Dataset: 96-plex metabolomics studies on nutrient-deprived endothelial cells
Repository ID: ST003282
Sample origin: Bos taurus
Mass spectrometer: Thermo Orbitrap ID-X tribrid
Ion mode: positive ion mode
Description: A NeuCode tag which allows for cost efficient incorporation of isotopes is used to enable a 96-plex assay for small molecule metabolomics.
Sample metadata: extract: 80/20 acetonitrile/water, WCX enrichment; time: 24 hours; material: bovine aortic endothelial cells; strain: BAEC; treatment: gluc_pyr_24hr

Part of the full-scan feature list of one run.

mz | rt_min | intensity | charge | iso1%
249.181 | 19.45 | 1.4e6 | 1 | 11
250.197 | 19.45 | 1.4e6 | - | -
254.234 | 19.45 | 1.2e6 | - | -
255.231 | 19.45 | 4.2e6 | - | -
251.192 | 19.45 | 2.1e6 | - | -
256.225 | 19.45 | 1.9e6 | 1 | 9
256.246 | 19.45 | 1.8e6 | - | -
253.219 | 19.45 | 1.7e6 | - | -
252.221 | 19.45 | 1.7e6 | - | -
256.243 | 19.45 | 1.7e6 | - | -
255.240 | 19.45 | 1.5e6 | - | -
257.247 | 19.45 | 1.5e6 | 1 | 9
251.204 | 19.45 | 1.5e6 | 1 | 22
257.241 | 19.45 | 1.5e6 | 1 | 7
256.238 | 19.45 | 1.4e6 | - | -
257.244 | 19.45 | 1.4e6 | 1 | 12
257.255 | 19.45 | 1.4e6 | 1 | 9
257.228 | 19.45 | 1.3e6 | 1 | 13
257.250 | 19.45 | 1.2e6 | 1 | 15
257.252 | 19.45 | 1.2e6 | 1 | 10
256.228 | 19.45 | 1.1e6 | - | -
255.216 | 19.46 | 4.2e6 | 1 | 7
250.212 | 19.46 | 1.6e6 | - | -
249.194 | 19.46 | 1.5e6 | - | -
254.213 | 19.46 | 1.5e6 | - | -
253.209 | 19.46 | 1.3e6 | - | -
249.178 | 19.46 | 1.3e6 | 1 | 12
250.185 | 19.46 | 1.3e6 | 1 | 14
249.191 | 19.46 | 1.2e6 | - | -
252.192 | 19.46 | 2.5e6 | 1 | 6
254.237 | 19.46 | 1.2e6 | - | -
255.218 | 19.48 | 3.0e6 | 1 | 9
252.300 | 19.57 | 3.5e6 | - | -
252.298 | 19.57 | 1.6e6 | - | -
251.257 | 19.57 | 1.2e6 | - | -
253.304 | 19.58 | 4.2e6 | - | -
254.313 | 19.64 | 2.6e6 | - | -
255.317 | 19.65 | 1.6e6 | 1 | 10
253.305 | 19.65 | 5.2e6 | 1 | 18
252.300 | 19.65 | 4.9e6 | 1 | 5
251.295 | 19.67 | 2.8e6 | - | -
252.300 | 19.69 | 4.4e6 | 1 | 6
253.305 | 19.69 | 4.6e6 | - | -
253.306 | 19.69 | 2.3e6 | - | -
251.295 | 19.71 | 2.3e6 | - | -
252.301 | 19.72 | 3.3e6 | - | -
229.270 | 21.11 | 1.1e6 | - | -
228.264 | 21.13 | 1.2e6 | 1 | 23
221.218 | 21.14 | 1.1e6 | 1 | 15
227.284 | 21.16 | 2.2e6 | 1 | 8
228.278 | 21.60 | 2.0e6 | - | -
228.282 | 21.67 | 2.5e6 | - | -
227.277 | 21.67 | 1.8e6 | - | -
228.278 | 21.68 | 2.9e6 | - | -
222.250 | 21.68 | 1.7e6 | 1 | 21
222.255 | 21.68 | 1.6e6 | 1 | 22
224.262 | 21.68 | 1.1e6 | - | -
228.280 | 21.69 | 6.8e6 | 1 | 17
228.282 | 21.71 | 6.8e6 | 1 | 19
222.255 | 21.71 | 1.5e6 | - | -
227.277 | 21.72 | 1.8e6 | - | -
222.250 | 21.72 | 1.6e6 | - | -
226.282 | 21.73 | 1.9e6 | 1 | 8
222.255 | 21.75 | 1.2e6 | - | -
225.278 | 21.75 | 1.1e6 | - | -
224.262 | 21.76 | 1.1e6 | 1 | 13
225.278 | 21.84 | 2.9e6 | 1 | 4
226.282 | 21.85 | 7.6e6 | 1 | 11
221.248 | 21.85 | 5.8e6 | - | -
221.260 | 21.85 | 2.0e6 | - | -
223.273 | 21.86 | 1.3e6 | - | -
222.269 | 21.87 | 1.8e6 | - | -
226.282 | 21.91 | 5.8e6 | - | -
221.263 | 21.91 | 1.3e6 | - | -
225.270 | 22.01 | 1.1e6 | - | -
222.251 | 22.02 | 1.3e6 | 1 | 15
222.264 | 22.03 | 1.6e6 | 1 | 10
218.307 | 22.30 | 2.4e6 | - | -
221.317 | 22.32 | 4.2e6 | - | -
220.332 | 22.33 | 3.4e6 | 1 | 3
218.319 | 22.33 | 1.2e6 | 1 | 14
221.317 | 22.35 | 5.2e6 | 1 | 9
218.226 | 22.35 | 4.2e6 | - | -
219.313 | 22.35 | 3.8e6 | 1 | 24
221.319 | 22.37 | 7.9e6 | 1 | 18
221.335 | 22.37 | 3.3e6 | 1 | 11
220.319 | 22.37 | 2.5e6 | - | -
222.317 | 22.37 | 1.1e6 | - | -
222.326 | 22.39 | 1.1e6 | 1 | 20
221.311 | 22.39 | 1.8e6 | 1 | 8
218.316 | 22.39 | 1.3e6 | 1 | 20
221.312 | 22.40 | 1.7e6 | 1 | 9
228.291 | 22.42 | 1.2e6 | - | -
221.251 | 22.42 | 6.8e6 | 1 | 8
220.245 | 22.42 | 5.6e6 | 1 | 5
219.232 | 22.42 | 5.5e6 | 1 | 10
221.317 | 22.42 | 2.7e6 | - | -
219.242 | 22.42 | 2.2e6 | - | -
218.227 | 22.44 | 5.1e6 | 1 | 9
220.248 | 22.44 | 5.0e6 | 1 | 6
218.229 | 22.44 | 4.2e6 | 1 | 11
221.311 | 22.44 | 2.0e6 | - | -
222.260 | 22.44 | 1.8e6 | 1 | 23
217.275 | 22.84 | 3.6e6 | 1 | 14
187.698 | 27.26 | 1.9e6 | - | -
187.196 | 27.26 | 1.7e6 | - | -
189.709 | 27.26 | 1.7e6 | - | -
189.207 | 27.26 | 1.7e6 | - | -
190.213 | 27.26 | 1.5e6 | - | -
189.203 | 27.26 | 1.1e6 | - | -
186.691 | 27.26 | 1.1e6 | - | -
187.699 | 27.27 | 2.3e6 | - | -
189.207 | 27.27 | 2.1e6 | 2 | 41
187.195 | 27.27 | 2.1e6 | - | -
187.697 | 27.27 | 1.9e6 | - | -
188.702 | 27.27 | 1.4e6 | - | -
186.692 | 27.27 | 1.3e6 | - | -
187.194 | 27.27 | 1.2e6 | - | -
185.687 | 27.27 | 1.1e6 | - | -
187.700 | 27.28 | 2.0e6 | - | -
186.190 | 27.28 | 1.4e6 | - | -
186.693 | 27.28 | 1.4e6 | - | -
186.693 | 27.28 | 1.3e6 | - | -
187.696 | 27.28 | 1.1e6 | - | -
188.202 | 27.29 | 2.1e6 | - | -
189.208 | 27.29 | 1.9e6 | - | -
188.200 | 27.29 | 1.9e6 | - | -
188.199 | 27.29 | 1.6e6 | - | -
188.704 | 27.29 | 1.6e6 | - | -
189.205 | 27.29 | 1.4e6 | - | -
187.197 | 27.29 | 1.4e6 | - | -
190.224 | 27.29 | 1.1e6 | - | -
187.196 | 27.31 | 2.3e6 | - | -
190.215 | 27.31 | 1.6e6 | - | -
189.710 | 27.31 | 1.6e6 | - | -
186.189 | 27.31 | 1.2e6 | - | -
189.711 | 27.34 | 1.5e6 | - | -
189.216 | 27.34 | 1.3e6 | - | -
191.220 | 27.34 | 1.2e6 | - | -
188.202 | 27.35 | 2.0e6 | - | -
190.716 | 27.35 | 1.2e6 | - | -
188.194 | 27.35 | 1.1e6 | - | -
190.717 | 27.39 | 1.2e6 | - | -
187.197 | 27.52 | 1.8e6 | - | -
188.203 | 27.57 | 2.9e6 | - | -
188.705 | 27.57 | 2.6e6 | - | -
188.706 | 27.57 | 2.4e6 | - | -
188.211 | 27.57 | 2.1e6 | - | -
189.208 | 27.57 | 2.1e6 | - | -
188.707 | 27.57 | 1.9e6 | - | -
187.196 | 27.57 | 1.6e6 | - | -
188.715 | 27.57 | 1.4e6 | - | -
187.706 | 27.57 | 1.2e6 | - | -
188.715 | 27.57 | 1.2e6 | - | -
187.700 | 27.58 | 2.1e6 | - | -
188.205 | 27.58 | 2.0e6 | - | -
188.206 | 27.58 | 1.8e6 | - | -
187.197 | 27.58 | 1.6e6 | - | -
186.695 | 27.58 | 1.6e6 | - | -
188.212 | 27.58 | 1.5e6 | - | -
190.215 | 27.58 | 1.5e6 | - | -
186.190 | 27.58 | 1.3e6 | - | -
186.191 | 27.58 | 1.3e6 | - | -
187.700 | 27.61 | 2.5e6 | - | -
188.204 | 27.61 | 2.5e6 | - | -
188.202 | 27.61 | 2.1e6 | - | -
189.713 | 27.61 | 1.7e6 | - | -
190.215 | 27.61 | 1.7e6 | - | -
189.710 | 27.61 | 1.4e6 | - | -
186.700 | 27.61 | 1.4e6 | - | -
189.721 | 27.61 | 1.2e6 | - | -
190.718 | 27.61 | 1.2e6 | - | -
189.721 | 27.61 | 1.1e6 | - | -
189.719 | 27.61 | 1.1e6 | - | -
189.208 | 27.62 | 2.5e6 | - | -
188.712 | 27.62 | 2.0e6 | - | -
189.210 | 27.62 | 1.9e6 | - | -
189.217 | 27.62 | 1.4e6 | - | -
185.691 | 27.62 | 1.3e6 | - | -
188.695 | 27.62 | 1.1e6 | - | -
188.707 | 27.65 | 2.6e6 | - | -
189.209 | 27.65 | 2.4e6 | - | -
188.203 | 27.65 | 2.3e6 | - | -
187.198 | 27.65 | 2.2e6 | - | -
189.713 | 27.65 | 2.1e6 | - | -
189.711 | 27.65 | 2.0e6 | - | -
187.701 | 27.65 | 1.8e6 | - | -
188.714 | 27.65 | 1.7e6 | - | -
186.694 | 27.65 | 1.7e6 | - | -
187.702 | 27.65 | 1.6e6 | - | -
189.714 | 27.65 | 1.5e6 | - | -
187.709 | 27.65 | 1.5e6 | - | -
190.718 | 27.65 | 1.5e6 | - | -
188.213 | 27.65 | 1.4e6 | - | -
187.206 | 27.65 | 1.4e6 | - | -
191.221 | 27.65 | 1.3e6 | - | -
188.696 | 27.65 | 1.1e6 | - | -
188.213 | 27.65 | 1.1e6 | - | -
188.703 | 27.66 | 2.6e6 | - | -
188.209 | 27.66 | 1.4e6 | - | -
